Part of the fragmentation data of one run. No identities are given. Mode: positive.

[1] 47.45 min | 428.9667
234.9137 665
269.0631 18
286.8736 10
336.1709 84
337.2284 22
338.2261 131
339.2319 15
355.4173 17
356.0778 46
366.0740 62
367.1036 11
381.0671 15
382.0744 143
383.9067 999
385.0603 123
393.0157 29
409.0112 98
410.2440 60
411.0907 150
411.9129 195
413.0662 40
427.0518 35
428.9664 466

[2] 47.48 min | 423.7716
86.1234 999
210.1358 22
212.0599 27
229.9622 31
234.9576 33
238.9225 55
240.1754 31
288.8099 40
303.2903 47
335.0118 363
341.1783 19
345.0087 25
348.0818 20
351.9013 127
352.7493 892
356.8321 55
362.0543 57
363.0211 99
363.9577 36
365.0510 67
369.0822 53
370.1530 90
370.7962 162
376.1310 44
377.1690 38
378.0006 77
378.8972 30
381.0280 27
383.0849 20
387.2553 126
404.3570 121
405.1006 424
406.0585 207
407.1476 475
408.2661 35
422.1314 589

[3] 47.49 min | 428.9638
235.0465 661
269.0227 20
335.3723 12
336.2555 68
337.1058 15
338.1744 137
339.2088 29
354.2599 17
356.0138 65
366.1004 72
380.8502 15
382.0167 152
383.9712 999
385.0745 131
390.9588 15
392.9864 30
408.8904 83
409.9671 50
411.0390 190
411.8385 229
412.9785 35
427.1078 33

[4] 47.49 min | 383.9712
336.2184 124
337.4706 70
338.1220 999
339.2535 117

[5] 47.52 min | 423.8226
86.0958 999
87.1067 51
212.0991 41
230.0137 61
238.9067 30
240.1931 31
288.8166 87
334.9161 360
338.1549 25
345.1876 30
350.3489 28
351.0479 39
352.1286 167
352.7957 690
356.9291 41
361.3003 30
362.0808 61
363.0212 144
365.0570 56
368.3235 31
368.9930 46
376.0860 50
377.0642 52
378.1234 29
379.0902 32
385.3213 21
386.9034 70
388.2287 230
388.9516 147
403.9936 125
404.9294 301
406.1214 316
406.9831 364
407.9489 37
415.2603 22
422.1060 670

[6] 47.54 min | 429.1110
217.0183 15
234.9623 703
269.0185 16
336.1515 94
337.1118 27
338.2358 136
339.2362 13
354.0363 16
354.9870 10
356.1126 62
366.0935 89
366.8821 10
381.0708 23
382.0586 150
384.0019 999
384.9804 176
393.0285 21
408.9166 82
409.9732 39
410.9893 152
411.8373 225
412.9532 34
427.0287 35

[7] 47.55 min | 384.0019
336.1689 107
337.1350 31
338.1813 999
339.2737 123

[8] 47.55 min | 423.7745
86.0730 999
194.9970 21
230.0640 58
234.9558 44
239.1093 45
240.0311 36
280.9377 30
288.8080 89
334.9105 260
338.2994 25
346.8820 22
351.9317 94
352.7199 771
356.8034 50
361.2334 28
362.0945 27
362.8682 139
363.8550 54
368.1518 46
369.2199 48
370.4522 255
376.0794 50
376.9692 43
377.8083 41
379.0194 43
381.0078 23
386.8985 62
387.8928 114
388.7860 172
394.0014 22
404.1538 157
405.0283 323
406.1728 288
407.1919 373
408.1233 45
422.1270 604

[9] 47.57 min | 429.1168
217.0389 14
234.9688 743
269.0538 29
336.2376 102
337.3142 32
338.1573 153
339.3266 36
354.3366 11
356.0740 89
366.1512 71
381.2062 33
381.9622 142
383.4567 209
384.1269 999
384.9766 196
390.9839 15
392.8206 40
393.9505 12
408.8875 99
410.3607 66
411.0736 179
411.8720 256
412.9542 52
427.0953 36

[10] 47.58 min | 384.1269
336.2549 117
337.3740 49
338.1239 999
339.2226 134

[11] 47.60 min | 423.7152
127.0754 34
171.0752 30
177.0203 28
195.0466 49
212.0889 28
230.0433 87
234.8958 56
239.0681 81
240.1063 75
279.1381 26
288.9196 139
309.1570 29
334.9062 487
338.3439 79
344.9298 40
347.1331 38
350.0545 33
351.0182 29
356.8650 50
361.0477 27
362.1035 107
363.0187 163
364.0242 55
365.0447 122
369.1424 94
376.1689 104
377.0488 69
378.0127 87
379.1512 77
381.0349 28
403.8241 227
405.0586 684
406.0638 300
407.0227 796
408.0760 80
422.0385 999

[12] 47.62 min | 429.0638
234.9281 684
268.9601 20
336.2161 95
337.3781 32
338.1489 110
339.1971 28
355.9525 77
365.9845 62
381.1890 20
382.1090 160
383.0114 51
384.0061 999
385.1108 163
392.8018 29
394.0349 11
408.9691 77
409.9750 45
410.9544 192
411.9319 234
412.9090 32
427.0309 23

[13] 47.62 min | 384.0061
336.0626 107
337.3291 57
338.2422 999
339.1727 110

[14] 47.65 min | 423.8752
86.1172 999
211.9880 30
229.9774 82
235.1502 25
239.1010 53
240.0227 21
288.8669 109
306.8929 20
323.0508 20
335.0394 399
337.0338 18
338.2212 57
349.0058 29
350.8853 32
351.8582 75
362.2690 43
362.8937 79
363.9617 41
365.1283 45
368.9116 27
370.0454 83
370.8696 139
377.2877 28
378.1175 67
379.0827 33
381.1335 20
387.3411 59
388.7056 242
394.6961 18
404.1742 139
404.9717 277
406.2925 260
407.1214 235
408.0123 27
414.7046 20
422.0586 590

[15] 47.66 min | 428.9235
234.9496 620
268.9900 20
286.9845 11
335.3083 11
336.1546 84
337.2844 27
338.2500 117
339.2366 14
354.2663 12
355.9850 51
366.1456 62
366.9748 11
380.9797 19
382.0688 179
383.9314 999
385.0240 68
390.9391 14
392.1425 10
392.9817 29
408.9342 100
410.1200 57
411.1110 220
411.8862 180
413.1335 24
427.1230 29
428.9196 426

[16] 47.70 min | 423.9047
86.1010 999
87.1190 42
212.0830 28
229.9124 78
234.9906 54
239.1088 71
288.8638 97
302.9346 23
335.1187 392
337.9707 27
349.0770 28
352.1044 320
352.7845 781
356.8603 30
361.9032 69
363.0038 135
363.8276 67
364.9619 42
368.7270 33
369.9272 62
370.7150 223
376.0392 63
376.8264 31
377.8645 78
379.1006 41
386.7217 32
387.3387 89
388.0519 59
388.6789 175
404.3193 130
405.0311 313
406.1092 352
407.0606 458
407.9983 36
415.1898 22
422.1178 799

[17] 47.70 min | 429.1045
234.9697 625
268.9547 19
336.2265 87
337.1695 24
338.1527 115
339.2037 22
354.1930 14
355.1052 11
356.0930 60
366.0512 71
381.2843 23
382.0788 120
383.9826 999
385.0913 144
390.9908 11
393.0081 22
408.9052 79
410.0287 44
411.0739 193
411.9499 211
412.8526 33
426.9697 26

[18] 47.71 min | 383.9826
336.1885 119
337.2932 48
338.2074 999
339.2613 112

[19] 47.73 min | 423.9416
86.0800 999
127.1016 18
195.1230 18
230.0271 63
234.8922 32
239.1241 25
240.1795 37
288.8747 112
335.0058 289
337.0168 18
349.3656 20
350.1790 19
351.3723 84
352.6678 928
356.7170 21
361.9891 69
362.8881 103
363.9767 40
365.0371 46
366.1514 19
368.4023 33
369.4008 25
375.9883 43
377.0427 44
377.9865 68
379.0254 46
386.2440 18
387.2272 80
388.2448 130
388.9828 99
403.8842 70
405.0993 320
406.1464 239
406.9521 387
408.2236 69
422.1346 747

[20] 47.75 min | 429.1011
234.9429 663
269.0281 21
311.2620 15
336.1428 73
337.2246 22
338.2041 118
339.2068 26
354.1819 13
355.9700 56
365.9895 72
381.9437 176
383.9348 999
385.0852 175
391.0548 11
392.7657 29
408.9513 59
410.0488 41
410.9982 185
411.8527 238
412.9436 33
427.1141 29

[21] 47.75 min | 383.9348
336.1514 137
337.2146 34
338.2024 999
339.2130 125

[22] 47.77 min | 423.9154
86.0659 999
213.1605 20
229.8438 63
235.0168 21
238.9606 59
240.1121 23
288.8932 80
303.0968 32
334.9922 285
337.0661 31
339.9548 22
350.9076 31
351.9403 88
352.6938 620
353.8416 44
356.7146 75
362.0362 66
362.9257 109
363.9018 60
364.9651 35
369.3705 39
376.0195 34
377.0829 47
378.0146 47
379.0210 28
383.1646 21
386.0164 26
387.0742 65
388.3180 203
389.0844 45
404.1265 93
405.0512 360
406.0282 229
407.0317 372
408.0370 46
422.0923 683

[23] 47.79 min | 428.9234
129.0188 13
234.9502 673
269.0760 22
311.2032 12
336.2728 88
337.1581 26
338.1973 149
339.2757 15
354.1184 13
356.0262 55
366.1568 57
381.9310 194
383.9893 999
385.0840 115
390.9017 15
393.1938 16
408.8964 88
410.0179 48
410.9818 202
411.8853 204
413.0159 43
427.0609 26
428.9295 440

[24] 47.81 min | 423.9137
212.0751 27
230.0204 58
234.9172 52
239.0890 59
240.0573 47
261.0897 22
288.9307 152
303.0903 31
324.2341 34
334.9297 342
337.2162 32
339.8908 33
351.3295 45
352.6884 999
356.7010 57
361.2022 40
362.0788 62
362.8510 102
364.0597 49
365.0407 66
368.2375 39
370.6538 273
376.3091 66
377.1024 58
378.0388 89
378.9482 50
385.4668 27
386.9749 144
388.3284 251
389.0681 77
404.1876 146
405.0613 461
406.0800 316
407.0792 578
413.4414 25
422.0614 875

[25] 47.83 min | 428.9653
234.9868 592
268.8953 25
287.0840 10
336.2330 93
337.3398 22
338.1884 119
339.2373 14
354.3480 10
356.1642 45
366.0488 70
381.3733 36
382.0957 135
384.0224 999
385.1534 78
391.0596 13
393.0306 26
408.9304 92
410.0487 48
411.0201 185
411.8939 212
412.9728 26
427.0607 29
428.9648 424

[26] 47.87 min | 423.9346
86.0558 999
209.0302 26
212.1415 27
229.9488 79
235.0992 25
239.1122 59
260.9087 26
288.8268 75
335.0408 326
349.3733 37
350.2821 26
351.3258 48
352.1153 72
352.7227 627
356.9342 26
361.9535 25
362.9391 89
363.8127 40
365.0280 59
369.1108 49
370.0477 44
370.7372 169
376.1970 46
377.0482 55
377.8402 54
386.7030 60
388.3307 209
389.0536 112
404.3234 127
405.1690 254
406.2059 261
407.1175 367
408.0941 44
413.9820 33
415.0826 30
422.0872 620

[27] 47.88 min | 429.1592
86.1161 11
234.9684 730
269.1066 26
287.0765 14
336.1212 82
337.1765 31
338.2260 143
339.2760 19
354.0813 13
356.1864 61
366.1020 64
366.9361 14
381.9823 188
384.0006 999
385.0752 173
392.9644 18
408.8957 66
410.0272 49
411.0086 183
411.8441 283
412.9746 46
427.0013 35

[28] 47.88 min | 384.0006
336.1950 141
337.3449 50
338.1865 999
339.2736 143

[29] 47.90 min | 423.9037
86.0770 999
212.0629 39
229.0809 19
230.0429 43
235.0456 28
239.1610 36
242.9921 20
279.0888 20
288.8200 105
332.4036 25
335.0156 228
351.4288 65
352.1719 98
352.8045 596
356.2556 36
356.9594 31
361.9721 54
363.0563 150
363.9520 35
365.0348 80
366.1081 20
369.1402 30
370.0186 87
370.7596 166
375.7917 33
376.3927 24
377.1646 89
378.8552 39
386.2325 20
387.4646 55
404.3120 101
405.1342 354
405.9679 187
406.9940 427
408.1956 57
422.1765 658

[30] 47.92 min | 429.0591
216.9366 16
234.9523 699
268.9927 20
287.0898 13
336.2617 89
337.1243 27
338.1176 153
339.2190 24
356.0316 66
366.1004 70
367.1303 11
380.9185 24
381.9851 198
383.3484 146
384.0478 999
385.0539 180
390.9369 14
392.9206 26
408.9290 74
409.9916 41
411.0761 241
411.9436 248
412.9632 34
426.9408 26

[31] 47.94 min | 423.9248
86.1068 999
87.1168 50
177.1421 20
211.9135 28
229.9020 46
234.9962 31
239.1461 18
288.8026 102
312.8191 18
334.8723 328
350.0678 17
351.4260 59
352.6675 718
356.7595 63
360.8982 18
361.9669 79
363.0356 116
363.9008 44
364.9361 50
368.9950 56
370.0173 73
370.7320 167
376.0580 26
376.9981 69
377.9576 74
378.9727 18
387.0345 58
388.1901 143
388.9622 72
404.2639 89
405.0808 313
405.9247 100
406.9159 425
407.9854 34
414.3127 19
422.1363 719

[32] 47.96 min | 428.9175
128.9376 11
217.0420 12
234.9461 879
269.0081 28
287.1882 12
324.1011 12
336.2331 107
337.1405 26
338.1667 184
339.1762 19
354.1280 20
356.1155 66
366.1308 86
367.0957 13
381.3987 50
382.0319 243
384.1551 999
384.9688 136
391.0598 23
392.9728 36
393.9796 11
408.8570 124
409.9541 57
411.0090 223
411.8326 305
412.8934 44
427.0849 35

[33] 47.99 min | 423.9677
86.1102 999
87.0651 60
211.9287 27
229.8847 49
234.8279 19
239.0275 45
240.1113 26
261.0840 19
288.6811 101
303.0425 15
334.8777 327
337.1123 32
351.1543 55
355.6752 15
356.8794 40
361.8586 23
362.9799 116
364.0000 48
365.0190 81
366.0000 21
368.8340 32
371.3810 15
375.9701 34
377.1471 89
378.1759 67
379.1695 36
380.0492 23
386.8879 53
387.9045 50
388.7755 135
403.8733 89
405.0769 257
406.2013 255
406.9831 285
408.1112 52
422.0984 674

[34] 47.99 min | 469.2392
248.9328 300
249.9691 50
251.0329 56
255.1847 24
282.9175 53
293.1283 26
338.2687 84
355.3276 16
370.9478 19
380.2406 16
381.3437 21
382.1155 19
383.9405 999
385.0884 245
393.1333 21
407.0492 18
407.9973 17
409.1460 25
410.9142 62
414.9975 27
420.8553 31
422.0303 94
422.9136 89
423.7770 37
424.9955 37
430.8957 90
431.9933 21
432.9271 44
434.9700 29
448.9870 119
450.0789 117
451.0793 431
451.9741 112
452.9632 90
458.3076 20
466.9992 199

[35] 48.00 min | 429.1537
234.8965 779
269.0648 21
287.0276 11
311.2819 17
335.1423 11
336.1596 106
337.0725 21
338.1440 141
339.2948 34
354.1725 18
356.2461 53
366.0666 90
367.1182 13
381.9636 209
383.0964 117
384.0298 999
385.1706 150
391.0494 17
392.9680 29
408.9410 81
410.0919 50
411.0663 244
411.9290 264
412.9163 48
427.0517 35

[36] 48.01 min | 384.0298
336.1873 130
337.3225 63
338.1346 999
339.2015 146

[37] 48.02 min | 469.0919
217.0673 15
235.0437 29
240.7966 32
248.9907 245
250.1447 35
250.9937 24
254.9454 31
257.0939 15
283.0970 44
293.1265 20
338.1967 64
384.0370 999
385.0646 196
391.3395 18
407.1156 26
409.0562 32
411.0901 27
413.9148 14
414.9747 22
420.9162 25
422.0141 70
422.9927 63
424.0542 39
424.9974 15
430.9555 60
431.9081 46
432.8838 89
434.0463 29
435.0328 15
449.0042 202
450.1679 182
451.0491 355
452.0528 127
452.9771 57
461.5108 34
467.0981 149

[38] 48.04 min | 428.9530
234.9721 656
269.0599 28
287.0538 14
336.1277 91
337.1198 30
338.2355 138
339.2243 23
354.1385 20
356.0504 55
366.1773 78
380.9933 20
382.0227 187
383.9213 999
385.0270 108
390.8557 17
393.0466 22
408.9298 110
410.1605 44
411.0791 202
411.9097 182
412.9851 24
427.0788 24

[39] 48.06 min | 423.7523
86.0634 999
212.0790 28
229.1571 21
229.8489 20
234.9633 36
239.0791 46
240.0576 37
288.8715 167
303.1283 36
322.8896 18
335.0759 119
342.2534 21
348.8676 33
352.3753 430
353.0162 143
361.9754 61
363.0611 80
363.9921 30
365.0783 56
369.0653 41
369.9479 45
376.0026 54
377.0240 42
378.0226 26
378.9388 50
381.1727 31
387.1042 52
388.0143 45
388.7679 105
404.1885 97
405.0902 315
406.1480 190
407.0829 327
408.1948 38
414.5100 27
422.1050 480

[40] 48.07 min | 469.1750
235.0338 29
236.0274 20
249.0266 216
249.9435 31
250.9640 43
255.1321 28
256.8816 24
269.1017 18
283.1395 82
293.1548 39
338.2062 69
370.9076 21
381.9385 20
384.0285 999
385.0127 225
404.8065 17
407.0557 32
408.0921 31
409.0434 33
410.2834 27
415.0091 36
420.9632 31
422.0604 80
422.9468 73
424.0075 47
425.0001 15
430.8981 99
432.1482 52
432.8522 60
448.9952 107
449.9958 137
450.9161 353
452.0854 152
453.0359 71
460.7343 32
467.0801 155

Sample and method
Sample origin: Natranaeroarchaeum aerophilus
Acquired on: LTQ XL
Study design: Intact polar lipids of halo(alkali)philic archaea from hypersaline lakes were profiled, one run per strain. The design is a survey of lipid composition across species, with no experimental treatment.
Setting: hypersaline lake isolate
Material: archaeal biomass lipid extract
Dataset: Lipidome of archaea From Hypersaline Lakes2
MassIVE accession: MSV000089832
